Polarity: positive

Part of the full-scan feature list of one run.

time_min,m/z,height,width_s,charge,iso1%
15.81,494.811,4.0e1,4,-,-
15.82,511.490,9.5e1,4,-,-
15.82,648.640,9.4e1,6,-,-
15.82,746.573,9.3e1,15,-,-
15.82,539.526,9.2e1,5,-,-
15.82,533.479,8.8e1,18,-,-
15.82,624.633,8.0e1,14,-,-
15.82,475.397,7.7e1,12,-,-
15.82,499.407,7.6e1,4,-,-
15.82,497.483,7.4e1,14,-,-
15.82,464.415,7.3e1,9,-,-
15.82,486.398,5.3e1,6,-,-
15.82,596.518,4.9e1,5,-,-
15.82,513.520,4.9e1,17,-,-
15.82,474.394,4.9e1,4,-,-
15.82,349.292,4.5e1,3,-,-
15.82,102.092,4.2e1,12,-,-
15.82,684.201,3.4e1,6,-,-
15.82,282.278,3.3e1,12,-,-
15.82,834.614,3.1e1,5,-,-
15.83,518.460,1.1e2,5,-,-
15.83,512.418,1.0e2,5,-,-
15.83,544.483,1.0e2,19,-,-
15.83,659.527,7.3e1,8,-,-
15.83,379.311,7.3e1,5,-,-
15.83,662.648,6.9e1,8,-,-
15.83,437.379,6.7e1,13,-,-
15.83,703.551,6.5e1,11,-,-
15.83,678.686,5.1e1,14,-,-
15.83,672.633,5.0e1,6,-,-
15.83,527.535,4.9e1,4,-,-
15.83,647.635,4.8e1,9,-,-
15.83,352.305,3.3e1,7,-,-
15.83,286.908,3.1e1,6,-,-
15.84,563.527,1.2e2,18,-,-
15.84,498.507,9.3e1,18,-,-
15.84,477.411,8.6e1,24,-,-
15.84,664.663,6.7e1,8,-,-
15.84,338.341,6.2e1,34,-,-
15.84,680.682,3.9e1,7,-,-
15.84,354.191,3.4e1,7,-,-
15.85,397.218,9.7e1,8,-,-
15.85,453.403,8.7e1,6,-,-
15.85,541.444,6.9e1,4,-,-
15.85,408.360,6.7e1,18,-,-
15.85,446.353,5.5e1,6,-,-
15.85,419.336,4.8e1,3,-,-
15.85,655.571,4.6e1,6,-,-
15.85,660.499,4.5e1,3,-,-
15.85,458.354,3.9e1,4,-,-
15.86,577.544,1.2e2,19,-,-
15.86,523.495,1.1e2,9,-,-
15.86,636.629,1.0e2,9,-,-
15.86,547.495,9.8e1,11,-,-
15.86,692.639,9.6e1,5,-,-
15.86,435.368,8.7e1,31,-,-
15.86,584.497,8.7e1,2,-,-
15.86,596.615,8.6e1,6,-,-
15.86,410.925,8.6e1,9,-,-
15.86,493.454,8.1e1,4,-,-
15.86,394.347,5.8e1,11,-,-
15.86,415.300,5.7e1,5,-,-
15.86,313.235,5.5e1,8,-,-
15.86,396.230,4.8e1,4,-,-
15.86,633.619,4.7e1,4,-,-
15.86,629.584,4.5e1,3,-,-
15.86,351.273,4.5e1,7,-,-
15.86,486.506,4.4e1,9,-,-
15.86,710.653,4.2e1,5,-,-
15.86,322.294,3.4e1,4,-,-
15.86,441.366,1.1e2,9,-,-
15.86,702.549,1.1e2,4,-,-
15.86,485.385,1.1e2,19,-,-
15.86,605.567,9.9e1,2,-,-
15.86,516.439,7.9e1,7,-,-
15.86,676.663,7.3e1,15,-,-
15.86,502.430,7.1e1,9,-,-
15.86,365.288,6.6e1,15,-,-
15.86,568.465,5.9e1,4,-,-
15.86,355.288,4.0e1,6,-,-
15.87,634.619,1.1e2,6,-,-
15.87,593.571,9.2e1,10,-,-
15.87,473.371,8.9e1,21,-,-
15.87,411.360,7.0e1,10,-,-
15.87,619.592,7.0e1,10,-,-
15.87,585.498,6.8e1,5,-,-
15.87,716.561,6.3e1,5,-,-
15.87,700.565,6.1e1,4,-,-
15.87,515.418,6.0e1,4,-,-
15.87,678.260,4.2e1,12,-,-
15.87,702.681,3.5e1,3,-,-
15.88,646.623,9.6e1,20,-,-
15.88,527.429,8.8e1,5,-,-
15.88,640.584,8.1e1,5,-,-
15.88,436.384,7.5e1,15,-,-
15.88,581.578,7.4e1,8,-,-
15.88,499.397,7.2e1,5,-,-
15.88,490.434,6.7e1,7,-,-
15.88,381.329,4.8e1,4,-,-
15.88,788.603,3.7e1,5,-,-
15.88,500.519,3.5e1,8,-,-
15.89,423.355,1.1e2,11,-,-
15.89,622.619,1.0e2,5,-,-
15.89,579.561,1.0e2,7,-,-
15.89,521.483,9.6e1,5,-,-
15.89,478.430,9.2e1,24,-,-
15.89,557.459,8.8e1,9,-,-
15.89,449.374,7.6e1,5,-,-
15.89,422.367,7.6e1,8,-,-
15.89,511.501,7.5e1,3,-,-
15.89,603.568,7.2e1,12,-,-
15.89,540.432,6.1e1,4,-,-
15.89,474.388,5.6e1,4,-,-
15.89,790.592,5.6e1,11,-,-
15.89,686.663,5.1e1,7,-,-
15.89,486.392,5.0e1,6,-,-
15.89,707.489,4.2e1,5,-,-
15.89,375.280,3.5e1,7,-,-
15.89,686.194,3.1e1,13,-,-
15.90,589.543,9.0e1,8,-,-
15.90,568.471,6.2e1,3,-,-
15.90,654.588,6.1e1,5,-,-
15.90,353.291,5.2e1,5,-,-
15.90,631.587,5.1e1,7,-,-
15.90,686.544,4.9e1,5,-,-
15.90,434.368,4.8e1,13,-,-
15.90,652.675,4.7e1,15,-,-
15.90,704.702,4.5e1,3,-,-
15.90,689.654,3.4e1,5,-,-
15.91,542.445,1.1e2,6,-,-
15.91,622.627,9.7e1,8,-,-
15.91,626.556,9.1e1,12,-,-
15.91,513.428,8.9e1,5,-,-
15.91,363.272,8.8e1,5,-,-
15.91,515.423,8.0e1,5,-,-
15.91,648.649,7.9e1,3,1,55
15.91,449.382,7.8e1,10,-,-
15.91,464.419,7.1e1,4,-,-
15.91,545.483,6.7e1,5,-,-
15.91,623.606,5.4e1,4,-,-
15.91,619.461,5.0e1,5,-,-
15.91,471.372,4.9e1,6,-,-
15.91,499.515,3.8e1,4,-,-
15.91,571.481,1.1e2,10,-,-
15.91,553.545,1.0e2,20,-,-
15.91,490.425,1.0e2,3,-,-
15.91,498.501,9.9e1,42,-,-
15.91,575.528,9.8e1,22,-,-
15.91,504.452,9.2e1,5,-,-
15.91,698.619,7.1e1,8,-,-
15.91,457.353,6.1e1,8,-,-
15.91,638.661,4.8e1,4,-,-
15.92,535.495,1.2e2,24,-,-
15.92,421.351,7.6e1,35,-,-
15.92,409.356,6.4e1,10,-,-
15.92,728.596,4.0e1,5,-,-
15.92,497.385,3.9e1,8,-,-
15.93,602.556,1.1e2,4,-,-
15.93,512.412,1.1e2,7,-,-
15.93,452.409,1.0e2,10,-,-
15.93,525.518,1.0e2,4,-,-
15.93,495.467,8.5e1,33,-,-
15.93,447.358,7.6e1,5,-,-
15.93,516.442,7.2e1,11,-,-
15.93,540.444,6.6e1,5,-,-
15.93,377.304,6.3e1,4,-,-
15.93,541.555,6.2e1,25,-,-
15.93,569.585,4.8e1,5,-,-
15.93,690.699,3.8e1,3,-,-
15.94,499.405,7.9e1,4,1,45
15.94,676.660,6.9e1,5,-,-
15.94,313.240,5.4e1,5,-,-
15.94,542.562,4.4e1,9,-,-
15.94,524.407,3.9e1,4,-,-
15.94,444.348,3.9e1,12,-,-
15.94,112.088,3.6e1,14,-,-
15.94,215.131,3.2e1,2,-,-
15.95,487.386,9.6e1,13,-,-
15.95,463.397,8.0e1,10,-,-
15.95,662.654,8.0e1,15,-,-
15.95,790.603,4.5e1,6,-,-
15.95,570.600,4.3e1,8,-,-
15.96,480.443,1.2e2,8,-,-
15.96,608.614,1.1e2,4,-,-
15.96,436.377,9.1e1,4,-,-
15.96,433.349,7.2e1,14,-,-
15.96,609.608,7.0e1,9,-,-
15.96,674.662,7.0e1,4,-,-
15.96,678.673,5.8e1,9,-,-
15.96,322.298,3.5e1,4,-,-
15.97,419.330,5.3e1,8,-,-
15.97,582.490,5.3e1,4,-,-
15.97,420.344,4.5e1,5,-,-
15.97,423.352,1.0e2,4,-,-
15.97,450.394,8.7e1,12,-,-
15.97,449.379,8.3e1,4,-,-
15.97,411.355,8.2e1,6,-,-
15.97,650.652,8.0e1,23,-,-
15.97,476.413,7.7e1,23,-,-
15.97,621.606,7.2e1,6,-,-
15.97,633.615,6.0e1,5,-,-
15.97,700.552,5.5e1,6,-,-
15.97,349.286,5.5e1,4,-,-
15.97,555.451,5.4e1,3,-,-
15.97,514.534,4.1e1,9,-,-
15.97,195.125,3.1e1,8,-,-
15.98,648.643,8.3e1,10,-,-
15.98,517.449,7.5e1,5,-,-
15.98,617.573,5.8e1,6,-,-
15.98,469.446,5.2e1,7,-,-
15.98,341.281,4.7e1,9,-,-
15.98,406.349,3.2e1,8,-,-
15.99,539.533,1.1e2,12,-,-
15.99,503.424,1.0e2,8,-,-
15.99,561.514,9.2e1,18,-,-
15.99,587.526,8.6e1,6,-,-
15.99,660.648,6.4e1,4,-,-
15.99,652.663,5.3e1,4,-,-
15.99,407.342,5.2e1,12,-,-
15.99,381.323,3.9e1,6,-,-
15.99,704.704,3.9e1,4,-,-
15.99,398.366,3.6e1,4,-,-
16.00,549.508,1.1e2,12,-,-
16.00,443.340,9.0e1,18,-,-
16.00,463.402,8.4e1,6,-,-
16.00,464.408,8.3e1,6,-,-
16.00,530.449,8.1e1,8,-,-
16.00,489.414,7.9e1,15,-,-
16.00,554.462,6.7e1,5,-,-
16.00,353.292,6.0e1,8,-,-
16.00,394.340,5.9e1,4,-,-
16.00,701.564,5.8e1,4,-,-
16.00,409.352,5.6e1,7,-,-
16.00,375.264,3.2e1,4,-,-
16.01,452.402,1.2e2,5,-,-
16.01,357.262,1.1e2,24,-,-
16.01,521.472,1.1e2,27,-,-
16.01,525.512,9.8e1,9,-,-
16.01,533.481,8.9e1,7,-,-
16.01,479.423,8.6e1,4,-,-
16.01,467.429,8.5e1,10,-,-
16.01,421.355,8.5e1,5,-,-
16.01,491.425,8.3e1,10,-,-
16.01,638.621,8.2e1,5,-,-
16.01,490.431,7.1e1,6,-,-
16.01,607.600,6.1e1,4,-,-
16.01,457.341,5.7e1,4,-,-
16.01,611.521,4.8e1,6,-,-
16.02,598.520,1.2e2,4,-,-
16.02,716.567,5.7e1,8,-,-
16.02,760.586,3.4e1,4,-,-
16.02,565.550,1.0e2,10,-,-
16.02,447.365,9.1e1,21,-,-
16.02,633.604,5.9e1,4,-,-
16.02,368.312,4.9e1,3,-,-
16.02,245.885,3.1e1,4,-,-
16.03,547.484,1.2e2,9,-,-
16.03,584.498,1.1e2,14,-,-
16.03,613.513,8.0e1,4,-,-
16.03,499.398,8.0e1,6,-,-
16.03,624.640,7.8e1,10,-,-
16.03,436.385,7.7e1,6,-,-
16.03,642.592,7.7e1,4,-,-
16.03,659.532,7.3e1,5,-,-
16.03,486.401,7.0e1,7,-,-
16.03,707.494,3.9e1,6,-,-
16.03,322.295,3.6e1,3,-,-
16.04,553.547,1.1e2,12,-,-
16.04,493.446,1.0e2,13,-,-
16.04,585.501,8.0e1,4,-,-
16.04,621.589,7.4e1,5,-,-
16.04,658.634,6.8e1,32,-,-
16.04,460.375,5.3e1,5,-,-
16.04,500.406,4.6e1,5,-,-
16.04,352.313,4.3e1,4,-,-
16.05,577.545,1.1e2,8,-,-
16.05,465.407,1.1e2,11,-,-
16.05,452.409,1.0e2,11,-,-
16.05,543.455,9.8e1,8,-,-
16.05,582.588,9.8e1,12,-,-
16.05,533.485,8.7e1,5,-,-
16.05,391.293,8.5e1,15,-,-
16.05,399.309,7.9e1,3,-,-
16.05,273.169,6.9e1,24,-,-
16.05,688.670,5.2e1,32,-,-
16.05,651.668,3.8e1,7,-,-
16.05,341.283,3.8e1,3,-,-
16.06,618.592,1.2e2,39,-,-
16.06,568.579,1.1e2,20,-,-
16.06,559.492,9.8e1,14,-,-
16.06,519.453,9.5e1,5,-,-
16.06,439.385,7.6e1,6,-,-
16.06,481.443,7.4e1,6,-,-
16.06,448.373,6.8e1,5,-,-
16.06,514.423,5.0e1,4,-,-
16.06,141.959,4.9e1,11,-,-
16.06,354.287,4.8e1,7,-,-
16.06,336.294,4.7e1,7,-,-
16.06,637.534,3.9e1,4,-,-
16.06,420.359,3.9e1,4,-,-
16.06,791.602,3.4e1,5,-,-
16.07,658.512,1.1e2,3,-,-
16.07,593.577,9.9e1,13,-,-
16.07,504.444,9.4e1,23,-,-
16.07,630.595,9.0e1,8,-,-
16.07,461.379,7.8e1,31,-,-
16.07,415.301,6.9e1,4,-,-
16.07,313.236,6.4e1,5,-,-
16.07,502.422,6.1e1,5,-,-
16.07,525.422,6.1e1,5,-,-
16.07,631.483,5.6e1,7,-,-
16.07,486.386,4.7e1,4,-,-
16.07,383.324,4.2e1,4,-,-
16.07,710.646,3.7e1,5,-,-
16.07,539.415,3.2e1,6,-,-
16.08,628.544,1.2e2,5,-,-
16.08,535.487,1.1e2,5,-,-
16.08,480.442,1.1e2,6,-,-
16.08,571.481,9.7e1,5,-,-
16.08,596.608,9.5e1,7,-,-
16.08,380.329,8.4e1,26,-,-
16.08,186.981,6.2e1,9,-,-
16.08,149.024,6.2e1,21,-,-
16.08,672.641,5.7e1,6,-,-
16.08,419.336,5.5e1,6,-,-
16.08,655.554,5.4e1,5,-,-
16.08,663.661,5.4e1,11,-,-
16.08,103.957,4.1e1,21,-,-
16.08,406.343,3.8e1,6,-,-
16.08,570.601,3.8e1,6,-,-
16.08,507.464,1.0e2,14,-,-
16.08,426.394,9.5e1,8,-,-
16.08,437.378,7.5e1,4,-,-
16.08,644.608,6.7e1,4,-,-
16.08,703.548,5.8e1,4,-,-
16.08,644.490,5.0e1,5,-,-
16.08,312.316,4.2e1,3,-,-
16.08,142.992,3.2e1,8,-,-
16.09,681.451,9.8e1,6,-,-
16.09,475.394,8.8e1,3,-,-
16.09,462.398,6.3e1,10,-,-
16.09,471.373,6.0e1,5,-,-
16.09,407.334,5.7e1,3,-,-
16.09,661.519,5.6e1,5,-,-
16.09,619.436,4.7e1,5,-,-
16.09,431.343,4.0e1,4,-,-
16.09,195.122,3.2e1,11,-,-
16.10,526.538,9.8e1,5,1,48
16.10,451.392,8.4e1,23,-,-
16.10,746.573,8.0e1,23,-,-
16.10,421.356,8.0e1,6,-,-
16.10,408.357,6.4e1,5,-,-
16.10,312.324,3.9e1,5,-,-
16.11,542.444,1.2e2,16,-,-
16.11,527.429,8.9e1,8,-,-
16.11,603.560,8.7e1,11,-,-
16.11,619.601,7.3e1,4,-,-
16.11,291.255,5.6e1,25,-,-
16.11,141.985,5.4e1,11,-,-
16.11,609.616,5.3e1,3,-,-
16.11,596.519,5.1e1,6,-,-
16.11,355.287,5.0e1,3,-,-
16.12,601.523,1.1e2,3,-,-
16.12,453.409,8.7e1,6,-,-
16.12,610.621,8.7e1,17,-,-
16.12,673.564,5.3e1,6,-,-
16.12,568.482,5.2e1,5,-,-
16.12,713.606,4.5e1,5,-,-
16.12,389.288,4.2e1,8,-,-
16.12,453.784,3.1e1,3,-,-
16.13,591.561,1.0e2,16,-,-
16.13,589.545,1.0e2,6,-,-
16.13,581.577,1.0e2,9,-,-
16.13,435.369,9.9e1,6,-,-
16.13,506.468,9.6e1,7,-,-
16.13,612.523,8.7e1,5,-,-
16.13,478.428,8.4e1,10,-,-
16.13,421.351,8.0e1,15,-,-
16.13,540.450,7.6e1,6,-,-
16.13,541.441,7.1e1,12,-,-
16.13,186.984,6.1e1,8,-,-
16.13,541.562,5.9e1,6,-,-
16.13,575.420,5.8e1,5,-,-
16.13,367.314,5.0e1,6,-,-
16.13,712.639,4.7e1,3,-,-
16.13,456.447,4.4e1,4,-,-
16.13,742.598,3.9e1,3,-,-
16.13,405.322,3.8e1,4,-,-
16.13,375.278,3.3e1,6,-,-
16.13,608.608,1.2e2,10,-,-
16.13,357.260,1.1e2,7,1,32
16.13,589.534,1.0e2,13,-,-
16.13,477.410,1.0e2,9,-,-
16.13,626.572,9.3e1,7,-,-
16.13,411.360,9.0e1,32,-,-
16.13,559.494,8.8e1,9,-,-
16.13,545.472,8.4e1,8,-,-
16.13,625.540,7.7e1,4,-,-
16.13,422.375,7.4e1,9,-,-
16.13,429.322,6.5e1,8,-,-
